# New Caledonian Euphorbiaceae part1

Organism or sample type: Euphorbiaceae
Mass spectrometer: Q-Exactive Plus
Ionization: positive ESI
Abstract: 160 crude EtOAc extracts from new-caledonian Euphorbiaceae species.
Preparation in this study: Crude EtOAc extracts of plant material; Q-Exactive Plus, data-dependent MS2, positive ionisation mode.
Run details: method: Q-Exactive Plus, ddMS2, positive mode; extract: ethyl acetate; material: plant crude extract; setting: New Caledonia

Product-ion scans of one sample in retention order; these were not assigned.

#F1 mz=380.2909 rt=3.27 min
60.056	349
81.070	150
98.097	315
114.091	417
140.118	999
212.176	188
226.154	143
238.191	198
362.280	153
380.291	507

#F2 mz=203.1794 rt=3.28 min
81.070	528
84.960	404
95.086	555
105.070	310
107.085	403
109.101	448
119.085	332
133.101	355
147.117	883
203.179	999

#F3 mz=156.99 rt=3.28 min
53.940	50
74.938	231
78.997	114
92.948	82
97.008	275
106.992	671
115.964	746
125.002	999
126.955	71
133.974	172

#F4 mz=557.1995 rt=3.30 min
95.065	45
114.091	307
378.459	47
407.146	90
550.188	44
557.201	999

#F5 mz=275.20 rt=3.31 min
81.070	640
91.054	420
93.070	396
95.086	392
105.070	872
107.086	391
119.086	766
133.101	999
147.116	635
275.200	939

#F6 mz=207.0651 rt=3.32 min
91.054	374
115.964	250
119.049	999
147.044	983
157.040	101
175.039	929
179.070	160
184.969	370
192.041	202
207.065	360

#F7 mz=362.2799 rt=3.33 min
60.056	999
81.070	483
93.070	604
107.086	604
109.065	505
114.091	343
151.111	646
210.160	905
262.191	975
362.280	920

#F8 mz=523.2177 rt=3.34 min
95.086	34
109.987	33
114.091	71
135.916	31
145.028	223
147.044	30
177.054	999
178.058	44
334.079	28
490.598	28

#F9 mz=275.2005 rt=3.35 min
81.070	424
91.055	389
93.070	382
95.086	340
105.070	743
107.086	397
119.086	587
133.101	999
147.117	558
275.200	708

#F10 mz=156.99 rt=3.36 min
53.940	61
74.938	205
78.997	105
92.948	71
97.008	297
106.992	639
115.964	717
125.002	999
126.955	75
133.974	157

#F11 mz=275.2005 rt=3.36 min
81.070	403
91.054	326
93.070	330
105.070	640
107.086	386
119.086	656
133.101	999
145.101	318
147.116	637
275.200	789

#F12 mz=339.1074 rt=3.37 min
69.034	59
81.034	187
85.029	61
99.044	37
109.028	102
127.039	16
145.028	386
146.031	25
177.054	999
178.057	85

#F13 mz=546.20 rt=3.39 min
68.982	23
145.028	32
177.054	149
207.099	111
208.103	22
328.993	27
361.090	54
394.249	22
546.203	999

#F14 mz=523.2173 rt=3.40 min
114.091	109
134.037	30
145.028	168
146.036	56
148.052	114
176.046	26
177.054	999
178.059	62
194.057	107

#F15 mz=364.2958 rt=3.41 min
60.056	67
81.070	116
93.070	122
107.086	88
135.117	72
210.160	142
212.175	999
213.178	76
346.285	359
364.295	435

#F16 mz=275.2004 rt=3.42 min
81.070	378
91.055	499
93.070	340
95.086	392
105.070	694
119.085	764
133.101	797
145.101	347
147.117	826
275.200	999

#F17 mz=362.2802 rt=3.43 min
60.056	786
69.034	302
93.070	838
107.086	731
109.065	498
123.117	290
151.111	999
210.160	485
262.191	317
362.279	850

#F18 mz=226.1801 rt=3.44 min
69.070	353
81.070	560
83.086	687
95.086	543
97.101	425
107.086	432
121.101	421
163.148	537
180.174	999
226.180	328

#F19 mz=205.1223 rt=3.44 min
105.070	131
113.964	120
119.085	263
121.101	215
145.101	999
147.080	701
159.117	115
163.111	504
187.112	136
205.121	137

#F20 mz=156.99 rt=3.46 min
53.940	58
74.938	268
78.997	108
92.948	93
97.008	280
106.992	626
115.964	844
125.002	999
126.955	80
133.974	202

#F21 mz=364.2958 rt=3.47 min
60.056	52
81.070	45
93.070	113
107.086	83
135.117	31
210.160	40
212.175	999
213.179	76
346.284	45
364.295	379

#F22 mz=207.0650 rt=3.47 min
91.054	407
115.964	506
119.049	999
147.044	975
174.985	141
175.039	907
179.070	201
184.969	683
192.042	215
207.065	303

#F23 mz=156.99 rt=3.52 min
53.940	59
74.938	242
78.997	106
92.948	102
97.008	312
106.992	631
115.964	888
125.002	999
126.955	82
133.974	213

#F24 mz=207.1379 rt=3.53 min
109.065	999
111.081	844
115.964	307
147.117	462
149.096	274
151.075	378
165.127	329
184.969	398
189.127	460
207.138	537

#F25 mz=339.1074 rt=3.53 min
69.034	58
81.034	218
85.029	82
109.028	92
117.034	23
145.028	469
146.031	23
177.054	999
178.058	72
321.096	27

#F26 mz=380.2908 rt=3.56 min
81.070	50
84.056	80
109.101	50
110.073	106
112.087	79
180.149	102
212.175	308
348.264	999
349.267	147
380.289	55

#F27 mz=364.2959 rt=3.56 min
60.056	548
69.070	124
81.070	292
93.070	364
107.086	202
194.165	174
210.160	219
212.176	999
346.285	179
364.295	644

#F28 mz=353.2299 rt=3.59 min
84.056	59
109.102	45
114.091	89
121.102	49
167.070	49
252.170	50
322.212	74
335.209	52
353.229	999

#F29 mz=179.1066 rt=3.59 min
93.070	323
107.086	520
121.065	201
133.101	999
134.956	186
150.951	180
155.974	234
161.096	746
174.985	276
179.106	801

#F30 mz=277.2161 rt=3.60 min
67.055	515
79.055	571
81.070	643
93.070	999
95.086	541
107.086	657
109.101	376
121.101	561
135.117	464
277.216	775

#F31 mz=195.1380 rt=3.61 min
67.055	433
79.055	325
81.070	999
90.948	364
93.070	591
95.086	444
107.086	368
118.925	442
133.101	414
135.117	618

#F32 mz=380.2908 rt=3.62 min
81.070	161
84.056	260
140.118	313
166.133	243
180.150	249
212.176	320
278.222	999
293.245	219
348.264	536
380.290	416

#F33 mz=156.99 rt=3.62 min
74.938	297
78.997	111
92.948	93
97.008	296
106.992	660
110.071	53
115.964	999
125.002	989
126.955	67
133.974	207

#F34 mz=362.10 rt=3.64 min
300.026	60
300.062	52
301.068	49
315.047	48
329.064	53
331.044	914
332.048	310
345.060	295
346.067	999
347.071	437

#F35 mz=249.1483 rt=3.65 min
107.086	178
121.101	333
123.044	222
137.060	999
151.075	746
189.090	339
203.938	209
226.954	325
231.138	664
249.148	910

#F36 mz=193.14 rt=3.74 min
72.045	40
91.055	12
100.076	75
109.065	14
119.049	999
120.053	176
193.142	125

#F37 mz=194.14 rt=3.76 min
72.045	44
73.048	12
92.058	11
100.076	61
101.079	43
109.065	11
110.068	12
119.049	528
120.053	999
121.055	84

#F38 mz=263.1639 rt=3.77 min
119.086	197
133.101	192
147.081	301
159.117	135
161.096	285
189.090	244
203.143	229
207.101	289
245.154	195
263.164	999

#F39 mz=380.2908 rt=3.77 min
81.070	179
84.056	733
140.118	278
156.113	88
212.139	214
220.181	551
294.217	108
346.285	90
348.264	999
349.267	123

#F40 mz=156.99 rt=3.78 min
53.940	53
74.938	278
78.997	97
92.948	89
97.008	310
106.992	643
115.964	946
125.003	999
126.955	77
133.975	197

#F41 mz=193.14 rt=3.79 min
72.045	40
91.055	13
100.076	75
109.065	13
119.049	999
120.052	164
135.117	10
193.142	122

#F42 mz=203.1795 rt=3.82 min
81.070	333
84.960	362
95.086	539
105.070	333
107.086	320
109.101	370
119.086	379
133.101	427
147.117	994
203.179	999

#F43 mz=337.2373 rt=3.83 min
95.086	290
107.086	298
109.101	278
121.101	348
135.080	999
135.117	252
147.117	294
149.096	219
153.091	236
337.236	395

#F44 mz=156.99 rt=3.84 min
74.938	293
78.997	110
92.948	103
97.008	276
106.992	611
110.072	50
115.964	999
125.002	975
126.955	66
133.975	224

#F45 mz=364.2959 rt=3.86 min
60.056	166
69.070	258
81.070	335
84.056	216
95.086	87
210.160	747
212.176	133
228.170	703
346.286	158
364.295	999

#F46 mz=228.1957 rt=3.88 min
55.055	212
67.055	432
69.070	210
81.070	455
83.086	440
95.086	999
97.101	283
109.101	665
175.148	250
212.065	225

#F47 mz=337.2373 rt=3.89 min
81.070	310
95.086	300
107.086	372
109.101	226
121.102	275
135.080	999
135.116	253
147.117	342
149.096	222
337.241	337

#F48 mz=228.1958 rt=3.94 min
55.055	214
67.055	396
69.070	219
81.070	488
83.086	453
95.086	999
97.101	248
109.101	686
119.085	168
175.148	210

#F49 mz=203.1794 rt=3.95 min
81.070	364
84.960	346
95.086	404
105.070	358
109.101	316
119.086	366
133.101	404
147.117	800
161.132	221
203.179	999

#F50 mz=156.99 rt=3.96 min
74.938	290
78.997	94
92.948	93
97.008	269
102.092	133
106.992	583
115.964	999
125.003	912
126.955	60
133.974	224

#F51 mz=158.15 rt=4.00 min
55.935	586
97.008	310
106.992	660
117.960	258
125.003	999
128.951	706
135.945	351
146.961	284
153.956	163
158.154	297

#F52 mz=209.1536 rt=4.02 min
99.081	347
117.959	75
125.060	113
125.096	111
149.096	999
150.099	74
151.112	160
153.091	106
203.938	235
209.153	470

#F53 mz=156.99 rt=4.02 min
74.938	294
78.997	99
92.948	115
97.008	292
102.092	72
106.992	597
115.964	999
125.002	947
126.955	60
133.974	233

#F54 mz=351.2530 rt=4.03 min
81.070	619
93.070	749
105.070	640
107.086	680
119.086	658
133.101	823
135.117	646
147.117	765
161.132	741
259.205	999

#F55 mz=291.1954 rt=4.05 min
79.055	353
81.070	516
93.070	360
107.086	337
109.065	407
119.086	582
131.086	336
135.080	999
145.101	483
147.080	454

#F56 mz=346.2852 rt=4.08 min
60.056	98
69.070	37
93.070	128
107.085	71
114.091	29
135.117	66
194.165	48
210.160	72
212.175	121
346.285	999

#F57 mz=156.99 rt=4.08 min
74.938	309
78.997	89
92.948	107
97.008	243
106.992	530
113.964	45
115.964	999
125.002	815
126.955	51
133.974	239

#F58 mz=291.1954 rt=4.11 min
57.034	999
67.055	439
81.070	476
91.055	439
105.070	373
109.065	420
119.086	399
131.085	474
135.080	731
145.101	418

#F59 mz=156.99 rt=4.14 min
72.938	48
74.938	302
78.997	87
92.948	109
97.008	222
106.992	519
115.964	999
125.002	779
126.955	48
133.974	230

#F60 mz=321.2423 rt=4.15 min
81.070	461
95.086	599
107.086	669
109.101	510
111.081	552
119.086	434
121.101	600
123.081	561
135.117	415
321.242	999

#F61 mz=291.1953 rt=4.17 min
55.055	580
64.061	577
81.070	799
93.070	506
95.086	620
107.086	619
119.086	999
135.080	533
145.101	565
147.080	750

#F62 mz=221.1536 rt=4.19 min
79.055	331
81.070	515
93.070	999
95.049	487
95.086	260
105.070	319
107.086	859
119.086	396
161.132	519
221.153	664

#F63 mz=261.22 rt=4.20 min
81.070	188
95.086	999
97.101	235
109.101	659
123.117	237
133.101	283
147.117	219
151.112	307
243.210	222
261.221	847

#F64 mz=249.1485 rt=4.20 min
113.024	327
121.101	282
123.117	174
140.082	145
147.117	280
179.070	333
189.127	158
207.138	781
231.137	127
249.148	999

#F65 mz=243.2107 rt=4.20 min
81.070	210
95.086	319
119.086	177
133.101	192
135.117	172
147.117	277
161.132	245
173.132	296
187.148	308
243.210	999

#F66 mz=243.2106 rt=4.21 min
81.070	270
95.086	403
109.101	223
119.086	229
135.117	229
147.117	379
161.132	331
173.132	369
187.148	358
243.210	999

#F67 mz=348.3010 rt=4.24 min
60.056	999
69.070	229
81.070	478
93.070	201
95.086	120
107.086	113
135.117	137
194.165	322
196.181	122
348.302	123

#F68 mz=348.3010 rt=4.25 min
60.056	999
69.070	220
72.056	104
81.070	469
93.070	197
95.086	109
107.086	106
135.117	121
194.165	236
196.181	93

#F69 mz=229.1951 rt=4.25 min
95.086	196
105.070	182
109.101	188
119.086	222
133.101	283
135.117	188
145.101	224
159.117	368
173.132	218
229.195	999

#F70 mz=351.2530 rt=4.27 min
81.070	905
93.070	920
107.086	910
119.086	773
121.101	728
133.101	799
135.117	850
147.117	828
161.132	759
259.205	999

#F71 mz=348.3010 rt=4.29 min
60.056	999
69.070	242
81.070	494
93.070	236
95.086	160
107.086	126
135.117	126
194.165	281
196.181	137
348.301	159

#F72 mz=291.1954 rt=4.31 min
79.055	613
81.070	999
93.070	567
107.086	511
119.085	798
131.086	514
135.080	966
145.101	590
147.080	753
235.005	595

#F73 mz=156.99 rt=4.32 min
74.938	295
78.997	70
92.948	106
97.008	216
106.992	495
113.964	51
115.964	999
125.003	719
126.955	39
133.975	238

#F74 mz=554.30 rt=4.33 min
185.042	129
201.038	83
275.073	72
331.099	366
332.103	78
387.164	126
391.246	109
443.225	182
444.228	79
554.302	999

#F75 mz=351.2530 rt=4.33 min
81.070	655
93.070	708
107.086	535
119.086	692
121.101	563
133.101	725
135.117	576
147.117	777
161.132	545
259.205	999

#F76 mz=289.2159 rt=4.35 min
95.086	595
107.086	387
109.101	431
121.101	570
133.101	263
135.117	720
147.117	286
149.132	299
159.080	258
243.211	999

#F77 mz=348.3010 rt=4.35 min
60.056	999
69.070	155
72.056	74
81.070	297
93.070	202
95.086	90
107.086	185
196.181	161
212.176	85
348.301	111

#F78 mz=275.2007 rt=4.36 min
81.070	451
93.070	636
95.086	387
105.070	690
107.085	408
119.086	820
121.101	453
133.101	845
147.117	632
275.201	999

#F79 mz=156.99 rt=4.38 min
74.938	292
78.998	66
92.949	88
97.008	192
106.992	384
113.964	36
115.964	999
125.003	603
126.956	39
133.975	222

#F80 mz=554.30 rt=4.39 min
185.042	124
201.037	67
331.099	131
332.105	49
359.130	29
391.246	73
392.250	54
415.196	30
483.220	103
554.302	999

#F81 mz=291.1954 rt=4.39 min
67.055	89
71.050	61
81.070	94
93.070	59
95.086	112
109.101	999
135.081	72
137.096	60
242.248	125
260.083	62

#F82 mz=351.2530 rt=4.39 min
93.070	685
105.070	566
107.086	587
119.086	788
121.101	587
133.101	851
135.117	655
147.117	992
161.132	647
259.206	999

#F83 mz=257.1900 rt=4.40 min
107.086	172
119.086	184
121.101	999
135.080	205
145.101	185
157.101	265
159.117	221
173.132	342
199.148	467
257.190	597

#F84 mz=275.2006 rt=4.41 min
93.070	428
95.086	473
107.086	455
119.086	419
121.101	545
133.101	511
157.101	397
159.117	527
173.132	999
235.169	766

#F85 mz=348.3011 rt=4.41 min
60.056	999
69.070	200
81.070	416
85.065	334
93.070	310
95.086	158
107.086	163
135.117	128
196.181	184
348.300	137

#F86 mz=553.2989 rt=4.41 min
139.005	15
185.041	30
331.101	26
366.013	17
391.247	33
415.194	21
483.220	25
535.288	19
535.368	22
553.298	999

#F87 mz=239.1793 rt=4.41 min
95.086	160
119.086	217
133.101	129
169.101	310
183.117	638
197.132	592
210.140	131
211.148	142
224.156	211
239.179	999

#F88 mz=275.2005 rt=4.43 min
107.086	285
119.086	366
121.101	402
131.086	332
133.101	392
145.101	302
157.101	368
159.117	419
173.132	999
275.200	280

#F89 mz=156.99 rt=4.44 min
72.938	35
74.938	308
78.997	70
92.948	116
97.008	212
106.992	461
115.964	999
125.003	714
126.955	39
133.975	240

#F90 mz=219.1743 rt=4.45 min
81.070	23
107.086	23
119.086	26
121.102	39
131.085	28
134.956	37
150.951	37
159.116	25
203.143	238
219.174	999

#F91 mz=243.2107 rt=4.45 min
81.070	210
95.086	358
119.086	172
133.101	195
147.117	312
159.117	235
161.132	276
173.132	384
187.148	313
243.211	999

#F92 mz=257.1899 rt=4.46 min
64.068	298
121.101	999
145.101	370
157.101	286
159.116	327
171.117	245
173.132	430
199.148	488
239.179	223
257.190	769

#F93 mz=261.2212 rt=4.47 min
81.070	228
95.086	999
97.101	247
107.086	208
109.101	601
123.117	210
133.101	265
151.112	312
243.210	329
261.221	885

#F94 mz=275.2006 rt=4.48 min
81.070	387
91.055	414
95.086	513
105.070	801
107.086	412
119.086	805
133.101	980
147.117	826
159.117	530
275.200	999

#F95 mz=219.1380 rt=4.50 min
119.086	131
131.085	163
145.101	112
159.117	776
163.075	167
173.132	999
174.136	93
177.091	96
201.127	197
219.138	287

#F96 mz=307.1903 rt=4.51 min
57.034	162
67.055	116
81.070	183
83.050	680
93.070	155
105.070	119
111.044	999
119.086	125
133.101	126
135.080	127

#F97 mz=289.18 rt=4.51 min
57.034	834
81.070	999
91.055	682
95.086	645
105.070	686
107.049	674
111.044	741
119.085	643
147.080	843
289.180	924

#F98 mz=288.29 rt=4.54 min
57.071	158
70.066	75
71.086	129
81.070	79
85.102	63
88.076	266
95.086	65
106.086	649
119.085	69
288.289	999

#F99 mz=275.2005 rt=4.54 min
81.070	366
91.055	447
93.070	354
105.070	731
107.086	353
119.086	786
133.101	934
145.101	345
147.117	708
275.200	999

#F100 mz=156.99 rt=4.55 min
74.938	278
78.997	64
92.948	100
97.008	171
106.992	383
110.071	36
115.964	999
125.002	583
126.955	33
133.975	230
